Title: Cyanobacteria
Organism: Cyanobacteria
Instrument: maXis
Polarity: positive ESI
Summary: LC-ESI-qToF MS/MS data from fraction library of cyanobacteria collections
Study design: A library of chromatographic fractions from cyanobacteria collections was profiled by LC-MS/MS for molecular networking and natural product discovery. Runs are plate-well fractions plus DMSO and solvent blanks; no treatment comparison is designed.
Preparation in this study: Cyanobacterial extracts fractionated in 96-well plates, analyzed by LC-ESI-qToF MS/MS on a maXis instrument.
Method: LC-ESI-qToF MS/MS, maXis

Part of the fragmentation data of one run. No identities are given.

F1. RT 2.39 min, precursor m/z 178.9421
100.076 10.14; 101.004 100.00; 128.951 7.57; 133.978 7.06; 134.956 5.65; 141.962 6.16;
146.006 6.42; 156.979 5.65; 157.976 5.52; 158.975 7.06; 162.973 5.91; 163.118 6.29;
175.097 6.55; 176.981 10.53

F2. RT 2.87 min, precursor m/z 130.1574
92.103 5.95; 101.012 7.40; 108.001 7.26; 108.018 9.87; 108.044 7.84; 112.957 9.87;
112.992 5.95; 116.971 5.51; 119.015 7.11; 130.159 100.00

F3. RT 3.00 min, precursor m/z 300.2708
140.143 56.01; 141.147 57.34; 147.115 56.01; 181.059 66.69; 195.034 73.36; 223.089 100.00;
228.092 60.01; 241.129 61.33; 256.964 58.66; 263.065 60.01; 264.122 78.65; 265.125 60.01;
270.863 58.66; 274.251 62.66

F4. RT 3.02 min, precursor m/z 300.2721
130.045 16.20; 140.143 100.00; 196.063 17.45; 219.104 28.35; 222.975 16.82; 223.092 52.97;
227.095 18.70; 235.165 21.18; 263.736 33.96; 264.236 27.73; 272.109 16.82; 291.767 16.82;
298.137 19.63; 298.176 22.43

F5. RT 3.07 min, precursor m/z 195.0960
109.031 32.95; 111.121 28.10; 137.094 25.93; 147.963 27.02; 151.001 42.69; 151.076 27.55;
153.093 30.26; 154.971 48.10; 161.093 65.90; 166.000 27.02; 171.050 32.95; 179.108 100.00;
180.111 29.17; 185.969 30.26

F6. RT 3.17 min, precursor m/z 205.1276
105.091 8.59; 140.152 7.01; 144.053 7.01; 149.100 7.12; 150.040 6.56; 158.955 5.99;
161.098 7.80; 161.134 5.99; 162.970 9.39; 165.129 9.39; 171.119 10.07; 178.121 100.00;
179.126 19.68; 180.980 9.16

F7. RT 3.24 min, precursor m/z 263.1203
123.059 27.66; 138.985 35.32; 175.077 30.20; 177.085 27.66; 183.135 100.00; 193.117 71.88;
194.237 31.48; 222.131 24.26; 231.100 48.06; 241.089 32.76; 244.133 26.38; 245.154 30.64;
247.130 42.11; 261.117 55.33

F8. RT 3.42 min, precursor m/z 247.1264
90.977 49.48; 107.051 49.48; 129.116 48.41; 136.994 60.00; 154.951 51.59; 158.076 65.26;
166.961 53.67; 171.114 58.96; 183.006 55.78; 205.083 52.63; 215.148 55.78; 215.966 52.63;
237.085 73.70; 245.117 100.00

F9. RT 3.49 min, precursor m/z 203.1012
95.052 1.25; 112.006 1.46; 123.058 1.46; 142.084 1.33; 145.102 2.24; 152.066 1.43;
155.971 1.46; 157.041 1.51; 162.049 1.43; 162.973 2.08; 164.121 1.25; 166.994 1.49;
189.086 1.35; 203.105 100.00

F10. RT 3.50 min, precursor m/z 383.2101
191.106 6.41; 203.064 8.55; 203.104 100.00; 204.106 6.11; 205.088 8.09; 205.117 10.08;
217.050 6.57; 221.119 11.30; 241.083 8.55; 243.124 5.65; 269.018 7.48; 285.144 5.80;
311.161 5.95; 365.188 7.33

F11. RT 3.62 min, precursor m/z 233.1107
105.069 32.70; 121.065 51.56; 123.831 32.70; 157.104 52.83; 158.156 27.66; 159.083 28.30;
163.076 100.00; 165.130 32.07; 174.076 27.66; 177.092 43.41; 178.095 40.87; 183.068 29.55;
191.150 57.86; 217.158 38.99

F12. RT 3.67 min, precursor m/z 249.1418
123.007 7.12; 133.101 10.09; 173.097 11.00; 175.110 32.86; 179.072 9.83; 180.990 7.76;
183.122 7.37; 216.110 14.75; 217.086 7.12; 217.121 100.00; 218.124 15.65; 231.137 8.80;
232.146 27.69; 247.130 34.67
